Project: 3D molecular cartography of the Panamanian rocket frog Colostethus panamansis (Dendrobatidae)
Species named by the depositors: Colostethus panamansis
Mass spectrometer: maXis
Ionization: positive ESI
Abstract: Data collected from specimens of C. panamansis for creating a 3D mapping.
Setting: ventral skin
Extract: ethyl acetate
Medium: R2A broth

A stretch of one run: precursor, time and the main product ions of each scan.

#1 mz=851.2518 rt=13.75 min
strong (>30%): 299.063 355.073 356.076 357.070
medium (5-30%): 223.062 225.043 285.010 359.025 371.100 373.087

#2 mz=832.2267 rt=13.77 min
strong (>30%): 239.094 299.062 355.069 356.069
medium (5-30%): 167.053 225.042 300.062 357.070 359.028 415.038

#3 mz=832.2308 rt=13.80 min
strong (>30%): 239.094 299.061 355.070 356.070
medium (5-30%): 167.055 221.085 225.042 300.061 359.029 415.035

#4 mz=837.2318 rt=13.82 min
strong (>30%): 167.055 239.095 299.062 300.062 301.057 355.071 356.071 357.068 359.028 361.026

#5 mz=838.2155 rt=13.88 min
strong (>30%): 167.054 239.094 299.060 300.064 301.058 355.071 356.072 357.072 358.068 361.029

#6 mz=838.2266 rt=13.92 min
strong (>30%): 167.053 239.096 241.091 299.060 300.063 301.058 355.071 356.068 357.070
medium (5-30%): 361.029

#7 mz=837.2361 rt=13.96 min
strong (>30%): 167.055 239.093 299.061 300.061 301.058 355.069 356.071 357.068
medium (5-30%): 240.094 358.068

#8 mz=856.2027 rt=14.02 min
strong (>30%): 356.069 357.069 358.064 361.027 856.203
medium (5-30%): 167.058 299.053 355.072 431.092 854.152

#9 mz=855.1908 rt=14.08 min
strong (>30%): 855.191
medium (5-30%): 216.923 285.007 299.059 355.067 357.064 358.061 432.096 851.536 853.158

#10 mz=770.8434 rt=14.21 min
strong (>30%): 226.951
medium (5-30%): 158.964 294.939 362.926 430.912
weak (<5%): 227.954 498.903

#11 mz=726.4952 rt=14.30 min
strong (>30%): 164.008 589.521
medium (5-30%): 265.254 563.497 564.519 565.515 585.484 586.477 590.526 683.461

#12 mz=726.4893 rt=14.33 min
strong (>30%): 589.522
medium (5-30%): 120.966 140.061 164.012 563.511 585.489 590.508 683.460 684.463 726.497

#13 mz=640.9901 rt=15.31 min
strong (>30%): 201.087 224.068 491.054 529.557 535.750 553.037 602.025 602.855 608.278 640.989

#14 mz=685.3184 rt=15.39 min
strong (>30%): 622.029
medium (5-30%): 136.074 171.073 413.859 518.030 537.246 581.756 598.187 612.237 623.041

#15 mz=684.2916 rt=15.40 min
strong (>30%): 622.032
medium (5-30%): 155.115 189.087 247.114 343.093 453.179 519.902 623.033 631.256 656.549

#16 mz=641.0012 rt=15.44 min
strong (>30%): 189.091 228.124 340.161 512.992 521.946 546.944 588.281 602.022 623.102 640.996

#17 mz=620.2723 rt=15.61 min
strong (>30%): 477.988 540.006 558.016
medium (5-30%): 331.952 393.970 413.978 415.973 455.987 475.992 541.012

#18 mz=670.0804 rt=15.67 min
strong (>30%): 152.058 622.029
medium (5-30%): 128.065 189.085 199.069 254.117 483.445 571.661 624.862 660.506

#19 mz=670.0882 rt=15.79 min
strong (>30%): 152.054
medium (5-30%): 110.062 127.036 129.103 227.066 283.089 304.159 453.215 622.026 623.034

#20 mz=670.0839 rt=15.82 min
strong (>30%): 152.057 622.027
medium (5-30%): 112.049 164.097 192.098 533.280 567.608 595.636 620.770 640.145

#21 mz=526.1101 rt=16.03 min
strong (>30%): 152.057 194.066 314.107
medium (5-30%): 176.058 195.067 218.071 230.072 278.085 296.096 315.113

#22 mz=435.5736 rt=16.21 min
strong (>30%): 178.071 224.079
medium (5-30%): 147.111 179.072 204.109 208.081 225.123 240.067 324.002 425.218

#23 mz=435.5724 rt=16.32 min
strong (>30%): 224.075
medium (5-30%): 129.104 147.111 152.062 178.069 255.129 305.993 395.943 404.192 420.012

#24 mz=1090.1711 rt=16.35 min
strong (>30%): 152.055 364.065 727.131
medium (5-30%): 325.124 330.053 365.069 386.038 728.129 765.067
weak (<5%): 402.024

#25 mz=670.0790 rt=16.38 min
strong (>30%): 152.056 622.030
medium (5-30%): 136.064 153.064 438.036 504.428 623.030
weak (<5%): 351.968 566.275 634.775

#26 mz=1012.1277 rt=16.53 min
strong (>30%): 152.054 364.066
medium (5-30%): 204.085 347.027 365.067 386.044 536.364 687.020 688.108
weak (<5%): 202.137

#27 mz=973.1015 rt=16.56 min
strong (>30%): 97.029 213.016 325.042
medium (5-30%): 142.089 152.054 178.078 326.052 347.039 364.058 649.073

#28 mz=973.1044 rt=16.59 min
strong (>30%): 97.028 325.044
medium (5-30%): 174.038 213.015 227.069 326.046 327.049 347.023 348.028 649.071

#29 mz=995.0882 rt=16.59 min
strong (>30%): 347.024
medium (5-30%): 152.058 348.030 670.087 671.071
weak (<5%): 153.056 233.081 347.943 349.032 651.814

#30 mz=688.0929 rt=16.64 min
strong (>30%): 152.056
medium (5-30%): 153.063 284.978 314.101 337.989 364.063 380.997 399.012 455.951 513.214

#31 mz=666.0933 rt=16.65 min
strong (>30%): 97.028 152.059 325.043 622.027
medium (5-30%): 213.021 227.065 482.400 540.020 579.678 623.028

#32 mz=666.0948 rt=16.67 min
strong (>30%): 97.028 152.055 325.042 622.029
medium (5-30%): 213.015 227.064 347.015 472.194 527.634 623.029

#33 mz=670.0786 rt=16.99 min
strong (>30%): 152.057
medium (5-30%): 296.097 297.170 511.958 622.024 623.025 634.454
weak (<5%): 306.052 389.154 593.965

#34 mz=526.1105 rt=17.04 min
strong (>30%): 152.057 314.109
medium (5-30%): 153.067 178.075 194.066 260.081 278.084 296.099 315.108 418.516

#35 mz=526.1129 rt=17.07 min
strong (>30%): 152.056 314.111
medium (5-30%): 135.031 164.055 194.069 255.134 296.098 315.120 403.189 452.209

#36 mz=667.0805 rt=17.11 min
strong (>30%): 152.056 622.034
medium (5-30%): 135.033 213.023 296.869 418.463 512.234 540.011 558.023 623.035

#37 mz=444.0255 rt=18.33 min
strong (>30%): 152.056
medium (5-30%): 110.072 115.086 121.086 151.836 153.057 155.083 176.994 289.042 354.209

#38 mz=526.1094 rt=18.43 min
strong (>30%): 152.056 314.109
medium (5-30%): 136.059 202.081 213.017 231.104 278.088 296.102 297.021 315.109

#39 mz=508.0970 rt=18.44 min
strong (>30%): 152.057 296.097
medium (5-30%): 98.985 194.068 249.051 260.085 278.090 279.091 297.100 314.105

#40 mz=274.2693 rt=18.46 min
strong (>30%): 256.262
medium (5-30%): 97.063 106.088 109.032 123.002 123.063 155.037 157.054 230.246 257.264

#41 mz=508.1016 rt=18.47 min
strong (>30%): 152.059 296.098
medium (5-30%): 115.038 170.062 218.066 260.077 297.103 298.089 347.022 411.092

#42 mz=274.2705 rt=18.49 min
strong (>30%): 274.274
medium (5-30%): 256.262
weak (<5%): 102.089 106.084 109.027 132.088 137.020 230.139 231.251 254.253

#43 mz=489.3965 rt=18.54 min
strong (>30%): 444.347 445.355
medium (5-30%): 116.039 117.073 145.059 199.070 201.031 345.178 426.344 446.338

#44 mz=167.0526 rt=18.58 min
strong (>30%): 151.023
medium (5-30%): 98.047 103.057 125.009 133.014 134.015 135.014 151.050 153.033 167.055

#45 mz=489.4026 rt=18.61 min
strong (>30%): 444.354 445.350 489.407
medium (5-30%): 190.064 209.117 215.091 227.068 363.183 426.335 427.354

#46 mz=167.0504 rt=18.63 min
strong (>30%): 105.072 133.014 139.124 151.022 167.054
medium (5-30%): 98.061 120.077 134.016 138.152 150.056

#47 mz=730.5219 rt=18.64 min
strong (>30%): 589.517
medium (5-30%): 143.073 274.048 310.071 325.273 455.102 487.717 526.283 590.527 591.535

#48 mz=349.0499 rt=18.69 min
strong (>30%): 137.046
medium (5-30%): 97.028 138.048 152.052
weak (<5%): 136.059 139.090 155.053 193.147 204.035 283.041

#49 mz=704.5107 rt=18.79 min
strong (>30%): 563.501 564.506
medium (5-30%): 111.117 152.056 239.235 565.508
weak (<5%): 109.098 135.114 313.279 325.265

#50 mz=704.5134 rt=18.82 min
strong (>30%): 563.503 564.505
medium (5-30%): 135.118 233.228 239.235 294.283 313.270 565.510
weak (<5%): 109.098 325.269

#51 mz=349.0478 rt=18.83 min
strong (>30%): 137.046
medium (5-30%): 114.057 115.054 138.103 140.067 156.066 158.058 179.035 257.113 329.116

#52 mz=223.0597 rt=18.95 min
strong (>30%): 113.083 117.044 139.065 191.002 207.037 209.011 210.003
medium (5-30%): 164.980 176.112 177.071

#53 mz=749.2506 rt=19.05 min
strong (>30%): 116.075 197.046 251.234 358.158 384.211 459.072 589.526 606.558 659.264 703.258

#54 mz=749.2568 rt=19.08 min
strong (>30%): 749.258
medium (5-30%): 142.942 184.070 200.123 307.155 589.514 605.561 611.519 613.260 659.266

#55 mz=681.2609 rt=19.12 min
strong (>30%): 111.047 125.062 205.088 287.145 335.220 347.100 351.196 589.272 591.276 592.282

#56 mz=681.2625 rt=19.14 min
strong (>30%): 294.171 545.286 591.276 635.261
medium (5-30%): 139.040 143.127 357.150 473.087 476.307 592.292

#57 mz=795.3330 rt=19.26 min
strong (>30%): 163.110 259.126 275.124 333.119 383.137 597.368 659.327 660.202 705.343 705.383

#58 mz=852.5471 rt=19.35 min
strong (>30%): 549.485 550.491
medium (5-30%): 158.080 164.005 165.019 173.109 225.123 551.499 752.510 768.533

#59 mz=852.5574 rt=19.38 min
strong (>30%): 549.489
medium (5-30%): 95.086 121.107 188.093 209.121 220.037 299.058 304.085 550.490 551.505

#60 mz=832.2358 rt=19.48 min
strong (>30%): 299.061 355.071
medium (5-30%): 221.093 225.040 239.093 281.049 356.069 357.062 359.025 415.032

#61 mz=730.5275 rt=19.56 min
strong (>30%): 589.516 590.519
medium (5-30%): 265.251 294.275 591.528
weak (<5%): 95.089 97.103 325.273 339.283 592.527

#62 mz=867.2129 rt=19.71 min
strong (>30%): 554.007
medium (5-30%): 219.125 233.168 238.108 257.039 561.480 564.507 565.472 565.519 785.605

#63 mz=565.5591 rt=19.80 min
strong (>30%): 282.276 310.311
medium (5-30%): 165.111 281.301 283.280 299.300 309.326 311.319 327.333 328.331

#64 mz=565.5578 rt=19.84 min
strong (>30%): 282.277 309.322 310.311
medium (5-30%): 132.099 281.294 283.283 299.307 300.312 311.313 327.332

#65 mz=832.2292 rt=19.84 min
strong (>30%): 239.096 299.059 355.069 356.062
medium (5-30%): 167.055 225.041 281.049 285.007 300.058 360.026

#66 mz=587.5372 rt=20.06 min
strong (>30%): 147.110 185.068 233.023 233.123 275.332 303.187 356.135 493.099 542.753 584.282

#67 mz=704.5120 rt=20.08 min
strong (>30%): 563.507
medium (5-30%): 137.135 175.038 181.082 189.026 239.232 282.283 371.100 564.507 565.491

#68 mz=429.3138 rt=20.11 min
strong (>30%): 427.307 429.317
medium (5-30%): 149.130 158.961 224.940 231.027 252.129 299.162 371.173 409.271

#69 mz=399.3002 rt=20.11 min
strong (>30%): 399.304
medium (5-30%): 203.178 217.104 263.184 267.115 273.158 291.166 336.223 343.226 397.291

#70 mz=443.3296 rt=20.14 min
strong (>30%): 443.335
medium (5-30%): 131.004 163.038 216.078 220.095 233.047 251.034 312.178 381.260 441.323

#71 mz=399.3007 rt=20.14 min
strong (>30%): 399.306
medium (5-30%): 156.138 291.179 355.203 397.300
weak (<5%): 120.007 140.040 184.893 190.045 230.042

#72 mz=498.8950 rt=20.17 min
strong (>30%): 158.963 226.949
medium (5-30%): 175.035 203.035 227.952 295.146 371.161 431.985 433.256 452.264

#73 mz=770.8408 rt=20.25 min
strong (>30%): 226.951
medium (5-30%): 158.963 294.938 362.926 430.908
weak (<5%): 216.921 227.958 228.951 363.928

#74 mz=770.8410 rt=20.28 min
strong (>30%): 226.950
medium (5-30%): 158.962 294.937 362.925 430.914
weak (<5%): 431.917

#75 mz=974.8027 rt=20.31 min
strong (>30%): 226.951 362.928 430.913
medium (5-30%): 158.962 294.943 377.246 498.902 566.886 634.878
weak (<5%): 432.913

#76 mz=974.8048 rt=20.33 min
strong (>30%): 226.952 362.927 430.915
medium (5-30%): 158.966 227.951 294.941 498.895 566.894 634.883 702.857

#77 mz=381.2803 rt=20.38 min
strong (>30%): 291.166 336.226 381.284
medium (5-30%): 112.073 178.084 180.098 234.115 236.122 263.144 292.182

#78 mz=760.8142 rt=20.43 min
strong (>30%): 216.920 226.952 420.882
medium (5-30%): 158.962 218.920 294.942 352.898 354.907 362.931 430.909

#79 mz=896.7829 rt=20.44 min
strong (>30%): 226.950 352.897 420.885
medium (5-30%): 158.964 242.923 336.921 362.923 430.916 488.867 498.899

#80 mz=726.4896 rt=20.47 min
strong (>30%): 164.008 226.949 563.501 589.525
medium (5-30%): 120.965 251.030 564.501 565.514 585.482 683.467

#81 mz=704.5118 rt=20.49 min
strong (>30%): 226.952 563.502 564.509
medium (5-30%): 109.100 158.966 239.235 251.238 294.280 362.919 565.499

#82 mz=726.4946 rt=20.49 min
strong (>30%): 164.008 585.484 589.519
medium (5-30%): 120.964 151.143 226.949 563.496 586.484 683.465 726.500

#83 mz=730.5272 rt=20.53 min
strong (>30%): 589.516 590.523
medium (5-30%): 294.282 308.294 591.520
weak (<5%): 109.101 149.132 164.009 265.249 727.494

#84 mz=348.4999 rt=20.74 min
strong (>30%): 137.047
medium (5-30%): 136.063 152.053 163.009 226.917 231.012 286.999 292.710 299.178 317.003

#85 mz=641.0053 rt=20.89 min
strong (>30%): 101.070 152.049 183.149 212.135 438.922 490.271 510.015 512.394 543.392 602.026
